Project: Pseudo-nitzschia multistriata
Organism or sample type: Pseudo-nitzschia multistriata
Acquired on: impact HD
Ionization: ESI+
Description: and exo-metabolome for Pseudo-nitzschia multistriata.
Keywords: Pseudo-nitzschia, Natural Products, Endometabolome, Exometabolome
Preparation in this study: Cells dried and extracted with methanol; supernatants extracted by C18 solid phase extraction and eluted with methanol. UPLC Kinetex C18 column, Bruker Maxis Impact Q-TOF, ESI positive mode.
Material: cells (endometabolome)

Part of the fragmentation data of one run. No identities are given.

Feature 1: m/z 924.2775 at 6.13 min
strong (>30%): 299.0453 355.0576 356.0580 359.0165 371.0907
medium (5-30%): 167.0244 223.0408 225.0189 239.0726 284.9918 297.0663 300.0461 357.0562 360.0173 361.0143 372.0905 373.0749 429.0802 430.0817 431.0829 445.1133 446.1135 645.2197
weak (<5%): 224.0410 285.9920 301.0436 341.0049 374.0743

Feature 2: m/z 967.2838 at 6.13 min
strong (>30%): 299.0449 355.0568 359.0163 371.0908 429.0813
medium (5-30%): 149.0109 167.0245 223.0419 225.0193 239.0732 284.9919 297.0660 300.0467 301.0430 303.0085 356.0590 357.0578 360.0169 361.0125 372.0859 373.0761 415.0284 430.0845 431.0802 445.1086
weak (<5%): 281.0309 374.0736 629.2241

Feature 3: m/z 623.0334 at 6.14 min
strong (>30%): 540.0014 558.0135 623.0311
medium (5-30%): 289.9245 331.9394 351.9411 393.9616 413.9672 415.9628 455.9804 457.9788 475.9895 477.9801 541.0067
weak (<5%): 123.0034 204.9524 209.0535 247.9146 291.9193 333.9388 371.9598 559.0134 620.4490 621.4235

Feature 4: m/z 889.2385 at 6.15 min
strong (>30%): 591.2580 609.2698 610.2714 887.5751
medium (5-30%): 225.0203 239.0748 355.0588 359.0140 429.0756 531.2344 548.2401 549.2447 550.2406 559.2335 592.2597 593.2724 608.2662 611.2716
weak (<5%): 167.0264 284.9924 299.0425 360.0104 418.9842 503.2390 532.2328 560.2377 577.2316 869.5599

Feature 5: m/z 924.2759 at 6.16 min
strong (>30%): 299.0456 355.0582 356.0571 359.0127 371.0900 645.2178 646.2216
medium (5-30%): 167.0235 223.0388 297.0699 300.0480 301.0442 357.0563 360.0158 361.0112 372.0887 373.0853 429.0781 430.0817 431.0796 445.1138 446.1179 447.1079 627.2056 647.2252 920.5759 921.5742 922.0164

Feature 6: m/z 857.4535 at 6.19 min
strong (>30%): 631.4326 632.4366
medium (5-30%): 347.2066 399.2406 625.2708 629.4216 633.4351 857.4553
weak (<5%): 184.0463 237.0865 307.2103 325.2001 329.1943 341.0381 348.2156 381.2290 400.2451 417.2415 573.2329 577.2700 627.2717 630.4238 673.4292 740.4545 853.4210 854.4409 854.4879 855.4206

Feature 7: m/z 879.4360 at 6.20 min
strong (>30%): 879.4354
medium (5-30%): 217.0817 577.2035 578.2039 629.2358 877.4167
weak (<5%): 195.0738 198.9494 215.1007 218.0841 235.1149 237.0853 270.9599 329.0126 347.2156 359.1767 503.2282 575.1812 579.2050 580.1991 592.2658 593.2701 630.2388 877.5449

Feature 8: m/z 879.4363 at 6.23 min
strong (>30%): 879.4368
medium (5-30%): 217.0802 533.2548 577.2057 592.2601 593.2760 629.2393 877.4205
weak (<5%): 403.1862 461.2354 477.2090 575.1884 576.1951 578.1856 578.2206 579.2037 594.2801 630.2379 631.2123 631.3958 657.4415 658.4731 877.5095

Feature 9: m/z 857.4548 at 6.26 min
strong (>30%): 631.4332 632.4376
medium (5-30%): 347.2049 399.2386 625.2610 633.4376 857.4547
weak (<5%): 95.0429 184.0414 230.9699 237.0858 265.1187 307.2105 325.2012 329.1936 341.0368 348.2099 381.2350 400.2461 573.2293 577.2121 626.2785 629.4161 673.4399 853.4383 854.4797 855.4213 855.4761

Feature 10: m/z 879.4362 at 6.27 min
strong (>30%): 879.4368
medium (5-30%): 217.0813 533.2529 577.2029 592.2709 593.2748 594.2754 629.2357 657.4531 877.4203
weak (<5%): 193.0899 195.0682 237.0867 329.0165 347.1812 363.1622 389.1921 399.2560 533.2026 534.2545 578.2046 579.2012 591.2615 609.2689 630.2390 631.2314 658.4591 877.5270

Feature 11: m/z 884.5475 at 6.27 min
strong (>30%): 609.2700
medium (5-30%): 548.2394 549.2472 591.2591 592.2624 608.2628 610.2734
weak (<5%): 503.2377 531.2367 533.2537 536.2391 550.2502 559.2320 577.2427 593.2714 594.2777 607.2554 611.2761

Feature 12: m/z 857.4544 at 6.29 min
strong (>30%): 631.4337 632.4336
medium (5-30%): 347.2043 399.2403 400.2448 633.4406 857.4493
weak (<5%): 122.0563 181.0573 184.0427 230.9706 307.2068 325.1999 326.2024 381.2320 397.1636 475.2519 507.2539 573.2197 625.2595 629.4104 630.4219 631.3111 634.4550 673.4594 854.4718 855.4328 855.5051
